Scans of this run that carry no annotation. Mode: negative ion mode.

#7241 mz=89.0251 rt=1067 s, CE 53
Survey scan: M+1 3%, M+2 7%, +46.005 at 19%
main peaks, >10%: 89.025
other peaks, <10%: 79.640, 79.636, 53.226, 50.354

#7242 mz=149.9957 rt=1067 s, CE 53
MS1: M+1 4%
main peaks, >10%: 91.989, 80.948, 71.440, 64.990, 56.596, 50.356

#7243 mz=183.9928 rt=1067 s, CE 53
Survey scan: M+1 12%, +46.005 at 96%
main peaks, >10%: 113.991, 112.987, 91.992, 69.999, 68.996
other peaks, <10%: 89.960

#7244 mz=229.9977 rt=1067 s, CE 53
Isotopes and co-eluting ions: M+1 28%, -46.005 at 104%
main peaks, >10%: 113.991, 91.991, 69.999, 68.996

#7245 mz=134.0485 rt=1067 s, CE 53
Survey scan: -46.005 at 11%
main peaks, >10%: 134.049, 107.038, 92.026, 91.995, 91.989, 72.086, 56.915

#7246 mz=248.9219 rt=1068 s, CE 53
main peaks, >10%: 121.508, 108.753, 99.927, 91.991, 84.222, 70.375, 67.508, 66.316, 61.443, 56.890

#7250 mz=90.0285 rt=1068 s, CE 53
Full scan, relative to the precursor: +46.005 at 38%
main peaks, >10%: 90.028, 68.581, 67.317, 64.055, 60.995, 52.529, 51.682

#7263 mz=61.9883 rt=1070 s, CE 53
main peaks, >10%: 61.988

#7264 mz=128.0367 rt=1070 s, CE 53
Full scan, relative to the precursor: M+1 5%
main peaks, >10%: 128.037, 82.030
other peaks, <10%: 91.990, 64.949

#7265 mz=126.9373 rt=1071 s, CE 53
main peaks, >10%: 116.705, 109.288, 85.697, 82.947, 72.565, 67.555, 64.704, 56.738, 56.555

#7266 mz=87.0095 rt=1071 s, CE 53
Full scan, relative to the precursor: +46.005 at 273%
main peaks, >10%: 65.358, 56.080, 51.594

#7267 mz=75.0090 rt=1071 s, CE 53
main peaks, >10%: 75.009, 62.779, 53.568

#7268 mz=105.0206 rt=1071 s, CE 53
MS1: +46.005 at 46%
main peaks, >10%: 91.990, 84.324, 82.734, 75.853, 59.014, 58.781
other peaks, <10%: 56.742

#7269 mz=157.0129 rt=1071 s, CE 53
main peaks, >10%: 101.165, 89.025, 79.509, 78.579, 76.982, 72.150, 54.415, 51.191, 50.639

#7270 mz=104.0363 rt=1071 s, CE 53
main peaks, >10%: 74.025, 54.902, 53.916, 51.029

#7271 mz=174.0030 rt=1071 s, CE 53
main peaks, >10%: 164.827, 91.992, 70.034, 61.988

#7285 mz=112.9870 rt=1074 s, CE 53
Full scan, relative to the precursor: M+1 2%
main peaks, >10%: 68.996

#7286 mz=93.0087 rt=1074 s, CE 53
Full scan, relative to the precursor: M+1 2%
main peaks, >10%: 80.918, 73.851, 68.946

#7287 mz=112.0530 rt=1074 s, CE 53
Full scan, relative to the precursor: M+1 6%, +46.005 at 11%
main peaks, >10%: 112.053
other peaks, <10%: 94.201, 91.994, 91.989, 91.395, 79.168, 69.720, 55.564

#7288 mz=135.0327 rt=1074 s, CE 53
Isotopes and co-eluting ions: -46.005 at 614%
main peaks, >10%: 135.033, 92.026, 89.025, 66.010, 65.015
other peaks, <10%: 60.034

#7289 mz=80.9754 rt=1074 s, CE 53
main peaks, >10%: 64.128, 53.451

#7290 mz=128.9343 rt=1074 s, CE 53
main peaks, >10%: 93.201, 84.944, 58.098, 50.306

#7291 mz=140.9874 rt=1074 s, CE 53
main peaks, >10%: 113.873, 98.218, 91.992, 81.390, 75.443, 66.237, 58.831, 52.832

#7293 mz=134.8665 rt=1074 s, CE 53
main peaks, >10%: 134.867, 92.026, 91.994, 91.989, 89.025, 66.010, 65.015
other peaks, <10%: 96.932, 94.995, 72.010, 65.018

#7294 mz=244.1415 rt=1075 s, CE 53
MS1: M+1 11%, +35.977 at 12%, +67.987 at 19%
main peaks, >10%: 181.227, 158.132, 126.147, 91.993, 91.988, 61.988

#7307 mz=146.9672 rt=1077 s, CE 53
main peaks, >10%: 61.988

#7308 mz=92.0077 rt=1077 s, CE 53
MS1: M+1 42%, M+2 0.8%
main peaks, >10%: 54.958, 50.605

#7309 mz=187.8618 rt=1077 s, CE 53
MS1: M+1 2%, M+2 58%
main peaks, >10%: 159.880, 141.869, 61.988
other peaks, <10%: 187.863, 91.991

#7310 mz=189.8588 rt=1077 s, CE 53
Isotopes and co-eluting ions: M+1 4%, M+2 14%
main peaks, >10%: 161.878, 143.866, 91.993, 61.988
other peaks, <10%: 189.859, 164.953

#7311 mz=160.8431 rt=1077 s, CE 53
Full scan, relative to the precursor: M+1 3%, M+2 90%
main peaks, >10%: 160.844, 119.860, 91.993

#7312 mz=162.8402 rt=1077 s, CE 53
main peaks, >10%: 162.840, 148.814, 117.031, 61.988

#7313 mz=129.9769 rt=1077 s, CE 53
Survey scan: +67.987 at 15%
main peaks, >10%: 61.988
other peaks, <10%: 91.991

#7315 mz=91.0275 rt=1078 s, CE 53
main peaks, >10%: 86.708, 83.268, 65.177, 62.436, 58.975

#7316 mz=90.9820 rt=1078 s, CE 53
main peaks, >10%: 59.698, 57.597, 52.320

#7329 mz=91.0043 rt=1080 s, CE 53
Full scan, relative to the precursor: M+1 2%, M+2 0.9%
main peaks, >10%: 82.870, 61.886, 58.513, 55.612

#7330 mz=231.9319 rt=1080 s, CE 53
main peaks, >10%: 184.166, 99.927, 69.057, 61.988

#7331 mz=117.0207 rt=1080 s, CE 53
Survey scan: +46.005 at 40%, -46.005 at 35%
main peaks, >10%: 117.021, 99.927, 91.992, 73.030

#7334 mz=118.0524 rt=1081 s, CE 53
main peaks, >10%: 74.025, 70.526, 66.571, 56.871, 53.062, 51.375

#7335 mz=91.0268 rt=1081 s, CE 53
main peaks, >10%: 87.906, 71.465, 67.213, 59.746

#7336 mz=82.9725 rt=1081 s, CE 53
main peaks, >10%: 57.200, 55.123, 54.989

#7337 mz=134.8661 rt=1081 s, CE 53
main peaks, >10%: 134.867, 92.026, 91.990, 89.025, 66.010, 65.015
other peaks, <10%: 118.101, 82.879

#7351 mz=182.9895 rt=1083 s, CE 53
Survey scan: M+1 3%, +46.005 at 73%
main peaks, >10%: 112.987, 68.996

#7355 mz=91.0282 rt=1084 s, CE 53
main peaks, >10%: 83.872, 77.233, 65.349

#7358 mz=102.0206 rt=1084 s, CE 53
main peaks, >10%: 91.990, 90.623, 87.230, 86.035, 84.110, 80.701, 76.834, 63.542, 53.592

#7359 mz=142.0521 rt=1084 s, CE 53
main peaks, >10%: 116.915, 104.904, 91.992, 70.006

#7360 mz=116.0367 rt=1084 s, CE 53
main peaks, >10%: 96.207, 91.991, 88.673, 83.684, 70.401, 54.426, 54.177

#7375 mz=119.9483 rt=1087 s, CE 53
main peaks, >10%: 94.119, 61.988, 61.928
other peaks, <10%: 51.034

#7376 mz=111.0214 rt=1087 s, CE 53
main peaks, >10%: 111.022, 92.099, 91.992, 51.981

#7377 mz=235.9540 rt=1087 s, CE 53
main peaks, >10%: 91.993, 61.988
other peaks, <10%: 222.003, 183.074

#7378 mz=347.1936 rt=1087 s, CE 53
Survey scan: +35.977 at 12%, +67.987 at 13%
main peaks, >10%: 306.146, 224.105, 110.388, 108.408, 60.708, 59.795, 58.362, 51.280

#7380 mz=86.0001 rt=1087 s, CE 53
main peaks, >10%: 86.000, 84.439, 76.931, 61.648

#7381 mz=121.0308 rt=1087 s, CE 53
main peaks, >10%: 121.031, 110.279, 97.693, 95.910, 91.993, 68.103, 55.848

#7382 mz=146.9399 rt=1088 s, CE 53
main peaks, >10%: 61.988

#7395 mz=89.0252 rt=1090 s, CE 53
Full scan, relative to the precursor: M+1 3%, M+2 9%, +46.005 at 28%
main peaks, >10%: 89.025
other peaks, <10%: 71.014, 63.545, 59.684, 52.998

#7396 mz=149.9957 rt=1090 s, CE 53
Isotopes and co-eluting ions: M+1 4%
main peaks, >10%: 95.226, 90.000, 89.836, 87.617, 82.388, 73.944, 69.560, 61.941, 59.451

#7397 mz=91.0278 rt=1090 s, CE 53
main peaks, >10%: 87.729, 64.923, 63.281, 61.795, 58.215, 52.360

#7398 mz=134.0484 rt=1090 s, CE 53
main peaks, >10%: 134.049, 107.038, 91.991, 67.005

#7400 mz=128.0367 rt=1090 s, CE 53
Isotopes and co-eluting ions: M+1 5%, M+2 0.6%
main peaks, >10%: 124.049, 111.671, 84.944, 51.248, 51.029

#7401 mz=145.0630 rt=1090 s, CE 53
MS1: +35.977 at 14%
main peaks, >10%: 145.063, 126.080, 91.991, 68.245, 66.759, 65.371, 57.449

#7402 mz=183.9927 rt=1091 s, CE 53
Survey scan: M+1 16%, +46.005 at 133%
main peaks, >10%: 174.007, 113.990, 112.987, 69.999, 68.996, 57.011

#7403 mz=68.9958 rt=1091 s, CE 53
main peaks, >10%: 63.634, 55.802

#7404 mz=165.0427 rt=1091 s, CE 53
main peaks, >10%: 165.044, 91.991, 71.723, 51.391, 50.613, 50.206

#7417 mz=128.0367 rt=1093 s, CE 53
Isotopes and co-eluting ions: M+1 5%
main peaks, >10%: 128.037
other peaks, <10%: 97.365, 62.082, 60.854

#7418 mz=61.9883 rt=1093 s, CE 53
main peaks, >10%: 61.988

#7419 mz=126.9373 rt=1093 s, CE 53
main peaks, >10%: 97.722, 91.992, 82.947, 80.491, 73.361, 56.573

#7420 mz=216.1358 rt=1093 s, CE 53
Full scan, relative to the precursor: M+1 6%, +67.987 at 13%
main peaks, >10%: 216.136, 175.894, 174.968, 79.905

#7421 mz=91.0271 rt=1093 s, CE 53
main peaks, >10%: 87.562, 71.769, 50.346

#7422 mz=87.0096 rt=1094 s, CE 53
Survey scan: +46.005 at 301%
main peaks, >10%: 53.503, 50.310

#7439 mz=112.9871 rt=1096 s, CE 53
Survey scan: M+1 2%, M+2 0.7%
main peaks, >10%: 68.996
other peaks, <10%: 112.987

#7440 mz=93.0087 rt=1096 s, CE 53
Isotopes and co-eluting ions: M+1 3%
main peaks, >10%: 74.269, 51.481

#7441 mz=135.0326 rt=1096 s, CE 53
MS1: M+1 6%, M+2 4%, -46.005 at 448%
main peaks, >10%: 135.033, 92.026, 89.025, 66.010, 65.015
other peaks, <10%: 78.901, 62.994

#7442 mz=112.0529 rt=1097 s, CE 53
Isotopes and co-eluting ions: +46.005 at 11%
main peaks, >10%: 112.053
other peaks, <10%: 82.677, 79.261, 77.080, 74.457, 68.543

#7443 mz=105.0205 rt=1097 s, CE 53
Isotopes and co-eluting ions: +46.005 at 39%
main peaks, >10%: 103.438, 91.645, 76.047, 76.000, 59.014, 55.426, 54.333, 51.867

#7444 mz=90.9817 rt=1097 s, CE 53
main peaks, >10%: 72.666, 69.192

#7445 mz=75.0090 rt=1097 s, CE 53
main peaks, >10%: 75.009, 68.653, 60.005

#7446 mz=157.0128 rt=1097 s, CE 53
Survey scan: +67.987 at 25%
main peaks, >10%: 131.930, 91.994, 91.989, 89.025, 52.955

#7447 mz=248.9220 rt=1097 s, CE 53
main peaks, >10%: 157.505, 99.928, 61.714, 59.963, 58.799, 58.224, 50.397

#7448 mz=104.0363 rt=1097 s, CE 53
main peaks, >10%: 104.037, 74.025, 72.009, 64.862, 62.579, 51.324

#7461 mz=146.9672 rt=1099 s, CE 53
main peaks, >10%: 61.988

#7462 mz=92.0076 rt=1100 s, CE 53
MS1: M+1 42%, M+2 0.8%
main peaks, >10%: 81.079, 61.902

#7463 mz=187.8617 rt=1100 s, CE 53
main peaks, >10%: 159.880, 141.870, 61.988
other peaks, <10%: 187.863, 142.086, 91.991

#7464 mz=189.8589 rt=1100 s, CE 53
main peaks, >10%: 161.878, 143.866, 61.988
other peaks, <10%: 50.981

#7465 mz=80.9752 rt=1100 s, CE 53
main peaks, >10%: 67.289, 66.907

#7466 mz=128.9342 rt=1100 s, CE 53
main peaks, >10%: 84.944, 71.594, 59.015, 56.277

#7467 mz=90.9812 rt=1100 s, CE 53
main peaks, >10%: 87.243

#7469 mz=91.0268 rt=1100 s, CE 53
main peaks, >10%: 77.815, 67.173, 66.541, 66.273, 61.204, 55.227

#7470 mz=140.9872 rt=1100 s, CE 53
main peaks, >10%: 129.629, 112.865, 98.979, 74.710, 53.462

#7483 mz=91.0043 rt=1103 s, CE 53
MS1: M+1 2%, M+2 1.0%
main peaks, >10%: 88.321, 86.700, 83.676, 81.407, 57.467, 52.220, 51.190

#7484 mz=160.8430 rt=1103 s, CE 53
main peaks, >10%: 160.843, 150.822, 104.041, 54.069

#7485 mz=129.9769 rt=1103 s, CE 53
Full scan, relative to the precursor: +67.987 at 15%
main peaks, >10%: 61.988
other peaks, <10%: 125.274, 91.991, 74.813

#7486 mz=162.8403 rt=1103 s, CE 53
main peaks, >10%: 162.841, 120.836, 91.992, 76.003, 61.988

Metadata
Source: Mus musculus
Mass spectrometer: Thermo Q Exactive Orbitrap
Dose: 3 µg per mouse
Treatment: intracerebroventricular leptin
Time: 4 h after injection
Material: duodenum intestinal content
This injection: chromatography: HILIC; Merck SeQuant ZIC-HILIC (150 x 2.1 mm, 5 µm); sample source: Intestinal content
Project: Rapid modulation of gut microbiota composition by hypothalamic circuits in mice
